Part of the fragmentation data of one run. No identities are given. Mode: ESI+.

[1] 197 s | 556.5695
70.0651 | 17
84.0808 | 13
86.0960 | 21
115.0857 | 14
129.1008 | 48
169.1316 | 22
173.1269 | 100
174.1293 | 10
175.1190 | 19
198.1214 | 20
201.1228 | 25
216.0966 | 21
216.1330 | 22
226.1169 | 52
227.1176 | 8
233.1257 | 14
240.1332 | 13
261.1207 | 9
286.1483 | 11
297.1900 | 9
354.2108 | 17
356.1899 | 11
383.2006 | 31
384.2039 | 10
400.2292 | 37
425.2461 | 17
524.3149 | 14
530.2911 | 10

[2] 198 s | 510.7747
70.0653 | 8
84.0445 | 9
86.0966 | 10
102.0540 | 11
110.0706 | 25
115.0852 | 13
129.1024 | 8
132.1006 | 8
155.0916 | 18
198.1216 | 6
201.1221 | 9
226.1167 | 25
231.1700 | 7
249.0965 | 12
266.1233 | 40
267.1301 | 8
288.1070 | 6
299.1684 | 9
305.1338 | 11
323.1441 | 36
324.1452 | 5
331.1719 | 5
338.1287 | 5
355.1601 | 14
408.2322 | 30
409.2319 | 10
436.2281 | 100
437.2281 | 20

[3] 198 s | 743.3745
70.0654 | 8
101.0701 | 8
129.1004 | 13
136.0751 | 15
143.1160 | 39
171.1120 | 17
200.1023 | 24
201.0856 | 33
218.1106 | 26
226.1147 | 8
233.1273 | 100
234.1302 | 16
261.1211 | 37
268.1629 | 11
328.2185 | 12
339.2020 | 9
363.1712 | 11
428.2477 | 14
444.7007 | 9
493.2297 | 11
528.2650 | 18
528.7665 | 11
613.7981 | 12
614.3007 | 9
658.3208 | 58
658.8229 | 49
659.3237 | 22
660.3345 | 11

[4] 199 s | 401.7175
70.0662 | 22
84.0438 | 29
86.0964 | 73
102.0559 | 30
112.0857 | 40
120.0798 | 74
129.1001 | 41
140.0784 | 15
146.1161 | 63
157.1066 | 26
167.0824 | 13
177.1022 | 23
197.1253 | 26
199.1074 | 24
215.1363 | 15
226.1526 | 60
227.1021 | 30
241.1278 | 100
242.1294 | 18
244.1628 | 21
258.1539 | 43
269.1221 | 45
286.1500 | 84
287.1505 | 16
354.2069 | 15
371.2391 | 81
372.2413 | 17
399.2317 | 40

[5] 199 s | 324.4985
70.0656 | 5
83.0592 | 4
86.0967 | 5
95.0613 | 2
103.0526 | 10
110.0705 | 100
111.0739 | 5
120.0804 | 64
121.0855 | 5
138.0657 | 3
144.0805 | 2
162.1009 | 8
166.0619 | 15
166.0835 | 10
174.1003 | 3
178.1316 | 2
189.1136 | 4
207.1223 | 39
208.1247 | 4
217.1084 | 15
223.1540 | 2
234.1376 | 2
235.1172 | 52
236.1203 | 8
244.1192 | 2
263.1085 | 3
285.1051 | 3
290.1557 | 3

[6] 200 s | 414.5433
70.0656 | 20
84.0448 | 32
84.0811 | 20
86.0966 | 39
88.0395 | 19
102.0541 | 21
110.0708 | 100
120.0800 | 15
129.1018 | 70
136.0384 | 24
139.0496 | 21
157.0599 | 17
166.0612 | 15
176.1169 | 28
181.0599 | 43
197.1283 | 18
199.0703 | 17
215.1372 | 15
217.0807 | 47
226.0822 | 13
226.1178 | 29
235.1161 | 21
244.1281 | 18
251.1497 | 16
263.1380 | 95
264.1409 | 14
354.1755 | 13
382.1863 | 14

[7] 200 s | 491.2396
84.0440 | 16
84.0807 | 15
86.0974 | 24
101.0709 | 16
102.0551 | 38
110.0708 | 68
120.0797 | 13
129.1017 | 53
140.0700 | 44
176.1164 | 14
181.0602 | 26
185.0910 | 23
199.0698 | 25
203.1023 | 67
217.0807 | 62
226.1200 | 15
227.0662 | 26
231.0984 | 15
235.1183 | 14
244.1279 | 24
245.0758 | 69
263.1372 | 100
264.1403 | 17
354.1772 | 16
374.1194 | 16
382.1857 | 24
400.1967 | 20
467.2607 | 14

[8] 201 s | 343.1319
84.0454 | 6
86.0961 | 3
107.0861 | 2
112.0384 | 13
123.0435 | 10
124.0506 | 3
127.0207 | 3
130.0491 | 32
131.0473 | 2
135.0795 | 22
136.0821 | 4
139.0215 | 3
145.0619 | 3
149.0580 | 5
151.0568 | 6
155.0148 | 9
163.0747 | 100
164.0820 | 78
165.0860 | 9
167.0158 | 13
169.0670 | 5
177.0329 | 4
179.0516 | 8
197.0625 | 84
198.0660 | 7
199.0592 | 2
223.0775 | 8
240.1046 | 6

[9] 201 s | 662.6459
84.0441 | 27
86.0966 | 10
101.0713 | 22
102.0549 | 23
110.0710 | 26
129.0652 | 62
129.1026 | 19
147.0755 | 19
195.0752 | 18
203.1002 | 11
212.1023 | 27
223.0708 | 14
239.1125 | 10
240.0968 | 68
245.0755 | 24
251.1513 | 11
257.1240 | 14
258.1080 | 18
263.1381 | 100
264.1414 | 18
323.1331 | 11
341.1464 | 11
346.1235 | 12
351.1285 | 19
368.1581 | 18
382.1864 | 16
400.1993 | 20
457.1549 | 10

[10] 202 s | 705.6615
84.0448 | 22
101.0712 | 25
102.0552 | 20
110.0712 | 20
129.0653 | 22
129.1019 | 10
146.0921 | 12
167.0809 | 15
195.0757 | 20
212.1033 | 10
213.0875 | 23
231.0976 | 44
235.1194 | 9
240.0983 | 42
241.0829 | 32
245.0766 | 15
257.1245 | 15
258.1085 | 12
259.0924 | 13
263.1393 | 100
264.1425 | 17
346.1252 | 9
351.1296 | 16
368.1583 | 10
369.1408 | 29
382.1871 | 13
387.1529 | 9
400.1987 | 19

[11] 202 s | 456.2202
70.0659 | 14
84.0805 | 13
102.0550 | 9
104.0530 | 11
120.0803 | 16
122.0595 | 7
129.1020 | 100
130.1036 | 8
136.0746 | 14
140.0717 | 9
167.0813 | 89
168.0843 | 9
182.0802 | 7
185.0917 | 84
186.0943 | 9
217.1332 | 50
218.1364 | 9
226.1547 | 74
227.1565 | 11
233.0947 | 44
244.1670 | 10
245.1285 | 17
293.1509 | 11
310.1758 | 44
311.1809 | 8
326.1783 | 11
407.2285 | 57
408.2313 | 14

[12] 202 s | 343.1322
84.0444 | 10
109.1011 | 3
112.0375 | 9
123.0440 | 5
127.0222 | 4
130.0487 | 29
135.0789 | 21
136.0847 | 3
149.0600 | 4
151.0570 | 7
155.0165 | 6
159.0900 | 4
163.0750 | 100
164.0828 | 60
165.0859 | 8
167.0186 | 6
169.0700 | 4
177.0308 | 5
179.0521 | 8
195.0849 | 3
197.0628 | 79
198.0665 | 7
199.0547 | 7
223.0780 | 11
240.1066 | 4

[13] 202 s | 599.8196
70.0654 | 11
72.0811 | 12
84.0445 | 10
86.0967 | 12
101.0713 | 20
116.0705 | 22
134.0805 | 100
157.0969 | 61
183.1127 | 17
185.0914 | 46
198.0870 | 13
199.1064 | 13
200.1393 | 20
203.0842 | 12
215.1389 | 18
227.1021 | 34
228.1336 | 18
233.1504 | 29
300.1546 | 16
324.1572 | 44
340.1886 | 13
343.1962 | 12
411.1872 | 40
437.2393 | 34
454.2283 | 13
524.2717 | 22
537.2669 | 11
551.2782 | 12

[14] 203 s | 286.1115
107.0851 | 5
117.0699 | 4
121.0648 | 3
123.0440 | 9
124.0512 | 5
127.0210 | 3
135.0807 | 31
136.0845 | 3
139.0219 | 4
141.0001 | 6
145.0645 | 2
146.0717 | 2
149.0598 | 11
151.0577 | 9
155.0164 | 8
157.0313 | 2
163.0755 | 100
164.0829 | 89
165.0871 | 9
169.0687 | 5
179.0524 | 8
197.0634 | 49
198.0671 | 5

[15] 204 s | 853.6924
86.0968 | 18
148.0611 | 14
171.1129 | 21
181.0974 | 17
199.1079 | 32
203.0854 | 34
231.0987 | 10
249.1081 | 50
250.1164 | 12
268.1288 | 15
282.1457 | 12
316.1690 | 13
369.1771 | 17
387.1873 | 10
447.2097 | 100
448.2109 | 22
640.3533 | 14
674.3716 | 9
701.7132 | 14
702.0469 | 15
702.3828 | 10
707.7174 | 18
708.0536 | 24
708.3892 | 11
739.4071 | 9
797.9362 | 15
798.4382 | 15
833.3911 | 20

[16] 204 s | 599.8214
86.0968 | 34
101.0727 | 21
116.0703 | 31
129.1025 | 31
134.0806 | 100
157.0974 | 71
185.0922 | 66
185.1656 | 43
195.1135 | 21
198.0878 | 21
199.1074 | 35
199.1819 | 26
201.1225 | 24
203.0860 | 21
213.1585 | 22
219.1342 | 23
227.1033 | 43
227.1746 | 21
228.1329 | 25
229.1564 | 22
282.1433 | 20
324.1555 | 69
340.1899 | 25
409.2427 | 27
411.1920 | 43
437.2397 | 51
524.2733 | 40
551.2819 | 20

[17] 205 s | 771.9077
145.0976 | 25
157.0978 | 100
171.0776 | 40
173.0925 | 43
185.0929 | 68
189.1243 | 65
228.1347 | 29
242.1145 | 27
254.1147 | 32
272.1252 | 28
290.1724 | 25
324.1577 | 29
411.1900 | 40
419.7216 | 44
437.2419 | 33
483.7515 | 61
484.2509 | 33
524.2754 | 42
533.2850 | 56
533.7868 | 33
583.8090 | 78
584.3103 | 53
659.8370 | 32
660.3401 | 30
668.8439 | 26
704.3625 | 35
704.8638 | 33
739.3654 | 43

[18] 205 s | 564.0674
70.0662 | 17
86.0971 | 83
104.0531 | 24
129.1026 | 33
130.0692 | 19
132.1021 | 35
157.1338 | 16
171.1135 | 24
175.0903 | 81
181.0979 | 21
187.1444 | 23
197.1293 | 10
199.1087 | 27
203.0853 | 100
215.1405 | 22
216.0982 | 10
226.1561 | 22
231.0976 | 11
233.1501 | 35
284.1621 | 12
316.1706 | 20
323.2091 | 10
329.1845 | 18
330.1724 | 12
426.2372 | 12
451.3050 | 13
468.7711 | 11
519.2924 | 11

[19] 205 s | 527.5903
70.0669 | 34
86.0977 | 19
129.1015 | 8
136.0759 | 10
157.0979 | 100
158.0994 | 9
169.1333 | 32
185.0925 | 26
197.1275 | 28
199.1081 | 42
213.1252 | 12
215.1385 | 17
227.1027 | 19
269.1353 | 6
285.1318 | 23
310.2160 | 9
312.1923 | 8
397.6841 | 7
424.1992 | 7
446.2192 | 11
446.7173 | 10
491.1979 | 7
496.7340 | 8
498.5768 | 17
498.9123 | 12
499.2474 | 10

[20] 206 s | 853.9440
86.0975 | 28
162.0767 | 16
171.1129 | 34
181.0976 | 22
198.0884 | 16
199.1083 | 45
203.0855 | 49
249.1090 | 44
250.1170 | 16
263.1249 | 27
268.1310 | 18
282.1452 | 17
316.1697 | 20
369.1773 | 21
447.2103 | 100
448.2156 | 19
461.2262 | 43
509.2753 | 16
674.3717 | 16
701.7148 | 17
702.0481 | 23
702.3823 | 19
707.7206 | 26
708.0554 | 31
708.3887 | 18
797.9377 | 26
798.4379 | 23
833.3931 | 20

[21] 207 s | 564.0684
70.0669 | 16
84.0809 | 10
86.0973 | 80
87.0563 | 10
104.0533 | 24
129.1031 | 35
130.0692 | 20
132.1030 | 34
157.1346 | 15
171.0768 | 11
171.1137 | 19
175.0910 | 78
181.0985 | 23
187.1455 | 29
197.1281 | 11
199.1088 | 22
203.0860 | 100
215.1391 | 19
216.0990 | 9
226.1566 | 18
233.1506 | 27
284.1614 | 10
294.1823 | 9
316.1697 | 14
323.2093 | 12
329.1838 | 18
426.2361 | 12
451.3058 | 10

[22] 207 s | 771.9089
101.0714 | 30
145.0978 | 30
157.0977 | 100
171.0771 | 43
173.0924 | 45
185.0930 | 73
189.1242 | 87
200.1402 | 27
228.1356 | 46
254.1146 | 33
272.1266 | 46
324.1588 | 32
329.1831 | 36
411.1922 | 49
419.7211 | 46
437.2413 | 37
483.7502 | 43
484.2540 | 75
524.2758 | 53
533.2854 | 62
533.7881 | 37
583.8102 | 66
584.3090 | 61
659.8372 | 34
660.3419 | 35
704.3646 | 37
704.8625 | 26
739.3649 | 53

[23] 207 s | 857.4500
86.0974 | 26
144.0662 | 20
162.0769 | 47
171.1136 | 27
181.0985 | 23
198.0888 | 15
199.1091 | 46
203.0860 | 59
263.1252 | 64
268.1311 | 22
282.1474 | 24
316.1703 | 20
369.1792 | 21
426.2374 | 16
447.2112 | 32
461.2278 | 100
462.2301 | 25
640.3586 | 17
701.7184 | 17
702.0515 | 22
702.3835 | 16
707.7215 | 30
708.0576 | 29
708.3892 | 23
739.4135 | 17
797.9380 | 23
798.4406 | 25
847.4083 | 28

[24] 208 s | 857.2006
86.0975 | 41
162.0769 | 47
171.1137 | 38
175.0915 | 22
181.0983 | 29
199.1092 | 56
203.0867 | 67
263.1258 | 71
268.1318 | 24
274.1007 | 19
282.1478 | 24
316.1725 | 26
369.1796 | 26
387.1923 | 21
426.2388 | 19
447.2113 | 38
461.2286 | 100
462.2307 | 25
640.3596 | 20
701.7155 | 20
702.0536 | 27
702.3828 | 20
707.7220 | 26
708.0574 | 34
708.3914 | 22
797.9414 | 30
798.4423 | 24
847.4116 | 30

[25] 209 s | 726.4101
70.0665 | 13
86.0971 | 20
129.1024 | 12
130.0505 | 41
147.0766 | 63
169.1349 | 91
183.1516 | 18
185.1664 | 100
197.1290 | 58
198.1275 | 17
211.1451 | 14
213.1611 | 46
226.1201 | 62
233.1312 | 15
310.2160 | 18
354.2174 | 47
356.1958 | 16
357.2139 | 22
407.2431 | 14
425.2541 | 51
492.7547 | 13
496.3298 | 13
524.3223 | 59
525.3269 | 17
621.3762 | 25
655.3547 | 17
655.6918 | 15
720.4457 | 16

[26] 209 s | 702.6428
70.0664 | 14
84.0454 | 15
86.0976 | 17
129.1030 | 33
130.0500 | 82
147.0774 | 100
148.0795 | 10
173.1298 | 69
183.1512 | 17
197.1281 | 10
198.1248 | 17
201.1253 | 46
211.1454 | 13
216.1001 | 17
216.1355 | 14
226.1202 | 47
231.1351 | 13
233.1308 | 12
243.1473 | 10
337.1885 | 10
354.2161 | 28
356.1966 | 12
425.2518 | 24
470.7799 | 15
480.2191 | 10
503.2523 | 11
524.3245 | 21
643.3780 | 10

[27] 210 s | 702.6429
70.0659 | 24
84.0453 | 12
84.0819 | 15
86.0976 | 14
101.0713 | 12
129.1036 | 32
130.0500 | 82
147.0771 | 100
169.1345 | 12
173.1295 | 70
183.1514 | 13
198.1248 | 12
201.1233 | 31
203.0858 | 10
216.0970 | 16
216.1360 | 13
226.1196 | 41
231.1338 | 13
240.1379 | 11
354.2155 | 32
357.2111 | 12
408.2495 | 10
425.2540 | 25
470.7811 | 17
497.2564 | 11
503.2495 | 11
524.3201 | 15
643.3843 | 10

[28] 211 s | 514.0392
86.0983 | 10
88.0398 | 5
102.0561 | 6
104.0570 | 4
110.0712 | 6
120.0808 | 8
129.1031 | 11
130.0485 | 5
136.0743 | 14
147.0774 | 8
171.1156 | 4
175.0898 | 14
203.0842 | 16
217.1301 | 5
226.1563 | 5
231.0993 | 5
269.1376 | 100
270.1409 | 9
272.1574 | 4

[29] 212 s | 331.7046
86.0974 | 66
110.0241 | 26
112.0882 | 35
113.1075 | 28
115.0864 | 17
120.0814 | 44
138.0915 | 14
141.1026 | 64
155.1176 | 40
158.0925 | 13
166.0867 | 30
175.1197 | 69
183.1145 | 17
183.1388 | 16
185.1041 | 17
200.1393 | 23
209.1654 | 12
253.1671 | 63
262.1555 | 12
263.1409 | 23
270.1937 | 14
271.1766 | 11
288.2038 | 100
289.2069 | 13
305.1609 | 65
306.1641 | 12
322.1887 | 87
323.1896 | 12

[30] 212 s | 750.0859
86.0970 | 18
101.0716 | 17
129.1023 | 22
169.1343 | 87
183.1496 | 15
185.1658 | 100
197.1291 | 47
198.1271 | 22
200.1036 | 54
201.0887 | 52
203.0871 | 15
213.1603 | 60
218.1141 | 35
226.1187 | 64
233.1276 | 19
310.2135 | 19
354.2159 | 41
355.1660 | 15
356.1959 | 17
407.2419 | 15
425.2532 | 42
428.2510 | 14
524.3209 | 53
525.3242 | 15
621.3737 | 21
679.0336 | 14
706.3637 | 18
720.4446 | 20

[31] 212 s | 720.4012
70.0659 | 20
84.0451 | 22
86.0957 | 19
129.1023 | 36
130.0508 | 17
169.1337 | 19
173.1285 | 100
183.1505 | 20
197.1276 | 16
198.1252 | 20
200.1041 | 65
201.0879 | 73
201.1229 | 45
216.0993 | 14
216.1342 | 23
218.1147 | 42
226.1188 | 52
233.1273 | 15
240.1360 | 14
243.1428 | 18
343.1331 | 18
354.2153 | 50
425.2526 | 24
470.7786 | 21
471.2804 | 13
472.1791 | 25
524.3224 | 34
631.3389 | 16

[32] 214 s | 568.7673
86.0975 | 6
127.0864 | 18
141.1017 | 20
155.0818 | 24
169.0981 | 20
183.1131 | 7
186.1241 | 100
187.0719 | 7
187.1285 | 7
201.1240 | 33
214.1172 | 15
229.1195 | 9
256.1303 | 15
266.1516 | 15
284.1251 | 99
285.1282 | 15
300.1520 | 8
312.1570 | 34
313.1593 | 8
330.1676 | 13
369.2153 | 23
370.2165 | 6
397.2088 | 38
398.2150 | 10
413.2192 | 8
429.2390 | 9
468.2841 | 7
496.2787 | 13

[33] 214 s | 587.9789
70.0664 | 15
84.0811 | 18
110.0720 | 26
120.0808 | 46
129.1026 | 43
136.0761 | 30
166.0865 | 67
169.1338 | 23
183.1491 | 16
197.1292 | 10
200.1400 | 12
209.0914 | 11
217.1338 | 14
226.1550 | 24
233.1294 | 16
237.1248 | 16
261.1243 | 18
263.1400 | 100
264.1411 | 15
266.1601 | 16
281.1990 | 15
299.2094 | 34
326.1730 | 17
379.6889 | 19
528.2823 | 12
528.7853 | 10
538.7517 | 13
555.8031 | 11

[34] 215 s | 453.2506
72.0821 | 21
86.0974 | 33
102.0548 | 19
120.0812 | 14
129.1036 | 19
143.1184 | 100
144.1214 | 12
146.1177 | 65
153.0656 | 11
171.0765 | 27
171.1130 | 42
173.1287 | 21
175.1191 | 12
181.0611 | 39
189.0867 | 13
199.0716 | 34
200.1410 | 14
201.1219 | 15
216.0967 | 17
247.1667 | 14
264.0982 | 14
270.1466 | 11
300.1185 | 32
300.1570 | 17
305.1606 | 19
322.1876 | 25
399.1898 | 14
435.2713 | 18

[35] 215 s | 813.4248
86.0967 | 12
148.0601 | 16
155.0811 | 16
185.1647 | 8
213.1600 | 16
247.1290 | 40
256.1314 | 20
284.1244 | 100
285.1282 | 16
369.2151 | 26
397.2098 | 54
398.2116 | 10
442.7271 | 8
492.2616 | 12
496.2801 | 25
497.2826 | 7
633.8188 | 13
634.3221 | 12
643.3313 | 70
644.3362 | 24
645.3339 | 7
657.3226 | 12
690.3647 | 17
690.8644 | 10
691.3634 | 7
739.8972 | 7
740.3956 | 7
770.4059 | 8

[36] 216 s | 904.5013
171.1133 | 31
204.0874 | 16
274.0937 | 20
300.1207 | 20
300.1564 | 40
359.1918 | 16
369.1772 | 15
387.1855 | 15
399.1901 | 26
452.2146 | 49
460.2429 | 16
470.2258 | 100
471.2281 | 27
488.2362 | 53
551.2830 | 20
559.2772 | 19
569.2948 | 90
570.2986 | 26
587.3065 | 54
588.3076 | 18
640.3350 | 27
658.3410 | 49
659.3456 | 19
741.3784 | 23
759.3892 | 36
760.3919 | 15
886.4879 | 23
904.5004 | 64

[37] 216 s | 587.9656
70.0658 | 14
84.0812 | 8
110.0713 | 34
115.0868 | 11
120.0791 | 11
129.1017 | 24
136.0763 | 14
155.0909 | 8
166.0855 | 17
169.1333 | 35
181.0983 | 12
187.1066 | 9
197.1278 | 20
209.0924 | 10
217.1344 | 14
226.1559 | 25
233.1295 | 8
261.1241 | 9
263.1400 | 100
264.1432 | 22
266.1607 | 19
288.1504 | 9
326.1711 | 19
379.6909 | 18
380.1913 | 13
395.2046 | 9
436.2290 | 16
489.2323 | 8

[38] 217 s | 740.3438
70.0657 | 7
102.0555 | 9
104.0528 | 11
129.1027 | 10
146.0602 | 7
159.0911 | 26
183.1489 | 59
184.1518 | 7
188.0702 | 100
189.0750 | 14
205.0977 | 57
211.1444 | 53
212.1483 | 9
226.1185 | 6
256.0930 | 12
274.1028 | 6
318.1809 | 23
388.1456 | 6
407.1930 | 14
415.2346 | 86
416.2391 | 19
458.7031 | 7
546.2755 | 7
572.7523 | 8
573.2521 | 6
581.7563 | 12
582.2551 | 7
604.2227 | 7

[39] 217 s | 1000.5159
86.0968 | 36
171.1116 | 28
186.0754 | 32
189.0879 | 45
199.1073 | 37
203.0846 | 50
204.0871 | 49
219.1338 | 100
274.0953 | 43
306.1656 | 38
316.1683 | 36
429.1965 | 32
435.2090 | 40
472.1750 | 27
500.2354 | 36
640.3557 | 29
701.7184 | 42
702.0490 | 41
707.7168 | 54
708.0517 | 58
708.3819 | 37
769.4259 | 39
797.9349 | 49
798.4351 | 53
860.1238 | 69
860.4568 | 88
860.7885 | 69
861.1270 | 47

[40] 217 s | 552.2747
84.0453 | 6
86.0962 | 6
101.0718 | 5
119.0494 | 5
129.1018 | 5
136.0757 | 100
137.0772 | 11
141.0662 | 5
159.0771 | 4
165.0543 | 9
182.0812 | 18
183.1493 | 22
211.1453 | 13
247.1064 | 8
264.1387 | 4
268.1645 | 15
269.1278 | 6
292.1264 | 17
293.1158 | 11
299.1398 | 51
300.1456 | 14
310.1395 | 6
327.1344 | 33
328.1353 | 6
351.2056 | 11
369.2180 | 7
426.2069 | 6
497.2735 | 5

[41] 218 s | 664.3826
86.0969 | 48
102.0550 | 7
147.1131 | 7
159.0760 | 7
171.1130 | 16
187.0711 | 17
199.1801 | 100
200.1830 | 12
216.0964 | 7
227.1752 | 48
228.1780 | 7
229.0925 | 13
260.1963 | 9
272.1609 | 7
284.1967 | 30
300.1552 | 44
328.1619 | 6
374.2411 | 15
385.2438 | 14
413.2397 | 27
414.2432 | 6
471.2573 | 11
488.2821 | 26
489.2868 | 7
498.3290 | 6
587.3500 | 12
658.3879 | 9
664.3817 | 13

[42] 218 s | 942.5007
86.0971 | 20
126.0548 | 34
138.0554 | 25
144.0644 | 30
173.0917 | 22
185.1644 | 50
186.0761 | 67
204.0867 | 100
213.1596 | 45
228.1340 | 28
274.0912 | 82
292.1039 | 38
324.1553 | 19
342.2018 | 50
366.1381 | 24
429.2339 | 39
471.2223 | 20
478.2480 | 20
495.1824 | 20
585.2900 | 18
705.3775 | 18
754.3993 | 18
754.9070 | 17
812.4160 | 27
865.4739 | 20
874.9507 | 23
875.4597 | 36
875.9614 | 20

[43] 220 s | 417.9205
70.0660 | 11
84.0810 | 11
86.0964 | 11
112.0870 | 7
129.1018 | 68
130.1037 | 8
136.0753 | 100
137.0781 | 10
163.0751 | 13
183.1501 | 7
197.0623 | 29
210.1589 | 7
230.1488 | 41
233.1277 | 23
235.1440 | 13
239.1504 | 30
240.1530 | 7
254.1483 | 13
256.1672 | 19
261.1217 | 10
275.1482 | 17
295.1634 | 11
311.2069 | 18
321.1560 | 14
329.2168 | 32
353.2182 | 7
369.2493 | 11
402.2127 | 8

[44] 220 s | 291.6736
70.0660 | 8
86.0979 | 5
103.0533 | 8
104.0573 | 4
112.0854 | 11
113.0915 | 4
115.0854 | 6
120.0802 | 100
121.0838 | 8
138.0639 | 4
140.0817 | 3
185.1027 | 21
194.1187 | 9
202.1097 | 3
211.1483 | 7
236.1434 | 4
253.1652 | 41
254.1766 | 5
259.1532 | 10
270.1914 | 8

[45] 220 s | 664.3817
70.0657 | 3
120.0805 | 10
136.0751 | 13
197.1289 | 2
199.1074 | 25
227.1019 | 45
228.1035 | 3
243.1337 | 17
261.1429 | 9
283.1433 | 15
311.1378 | 4
340.1868 | 6
358.1967 | 100
359.1994 | 9
521.2582 | 4

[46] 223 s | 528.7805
72.0813 | 4
86.0960 | 7
102.0539 | 6
127.0855 | 14
132.1013 | 18
141.1013 | 16
155.0808 | 31
169.0960 | 14
173.1285 | 10
186.1231 | 64
187.0696 | 4
187.1254 | 6
201.1222 | 5
214.1172 | 10
219.1325 | 25
220.1375 | 3
229.1187 | 4
256.1284 | 12
284.1233 | 100
285.1255 | 16
300.1549 | 6
369.2114 | 22
370.2148 | 5
397.2065 | 37
398.2077 | 9
468.2784 | 5
496.2748 | 13
497.2770 | 4

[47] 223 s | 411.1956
70.0661 | 12
84.0447 | 12
86.0974 | 7
101.0706 | 5
104.0534 | 11
120.0801 | 100
121.0832 | 8
126.0538 | 11
136.0792 | 5
153.0644 | 11
154.0947 | 7
155.0807 | 7
159.0560 | 14
166.0853 | 49
171.0754 | 70
172.0790 | 6
172.1069 | 11
182.0916 | 5
183.1485 | 65
184.1508 | 10
200.1041 | 5
211.1429 | 28
219.0789 | 44
228.1690 | 8
247.0738 | 15
339.2015 | 18
344.1266 | 10
347.1653 | 5

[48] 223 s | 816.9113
143.1171 | 23
155.0805 | 19
162.0757 | 57
166.0861 | 38
183.1486 | 40
211.1426 | 29
233.1276 | 49
247.0733 | 22
261.1415 | 56
284.1232 | 100
339.2019 | 97
344.1266 | 47
347.1694 | 34
365.1811 | 48
369.2120 | 23
397.2070 | 48
410.2392 | 31
496.2750 | 24
575.3174 | 83
585.2680 | 20
613.8018 | 17
633.8200 | 18
656.3051 | 29
657.3398 | 58
690.3588 | 17
731.8588 | 40
732.3589 | 35
732.8596 | 18

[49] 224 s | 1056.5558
186.1230 | 4
214.1182 | 5
284.1231 | 32
285.1277 | 4
369.2117 | 12
397.2070 | 45
398.2092 | 9
468.2801 | 5
496.2755 | 28
497.2344 | 9
497.2767 | 8
560.3270 | 3
610.3174 | 21
611.3215 | 7
625.3169 | 21
626.3190 | 7
709.3854 | 20
710.3894 | 8
712.3475 | 7
825.4295 | 3
838.4286 | 14
839.4308 | 6
843.4423 | 100
844.4457 | 45
845.4486 | 11
925.4591 | 8
926.4620 | 4
1056.5546 | 98

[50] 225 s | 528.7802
86.0962 | 10
102.0541 | 9
127.0851 | 15
132.1010 | 24
141.1015 | 18
155.0806 | 36
156.0834 | 4
169.0956 | 16
173.1275 | 8
186.1228 | 61
187.0690 | 5
187.1257 | 6
201.1243 | 6
214.1174 | 8
215.1334 | 4
219.1327 | 23
229.1180 | 4
243.1300 | 4
256.1278 | 12
284.1223 | 100
285.1257 | 17
300.1562 | 4
369.2112 | 21
370.2154 | 7
397.2065 | 36
398.2101 | 10
468.2791 | 5
496.2745 | 9

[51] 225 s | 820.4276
86.0973 | 9
144.0641 | 12
155.0804 | 17
162.0751 | 62
213.1595 | 7
256.1282 | 16
261.1429 | 57
262.1459 | 8
284.1224 | 100
285.1247 | 12
339.2027 | 16
365.1801 | 7
369.2115 | 23
397.2059 | 49
398.2097 | 10
442.7259 | 11
468.2813 | 9
492.2603 | 12
496.2749 | 21
575.3152 | 12
633.8178 | 15
634.3165 | 11
657.3383 | 55
658.3453 | 21
690.3581 | 18
690.8606 | 14
739.8953 | 8
770.4006 | 10

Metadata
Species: Mus musculus
Instrument: impact
Method: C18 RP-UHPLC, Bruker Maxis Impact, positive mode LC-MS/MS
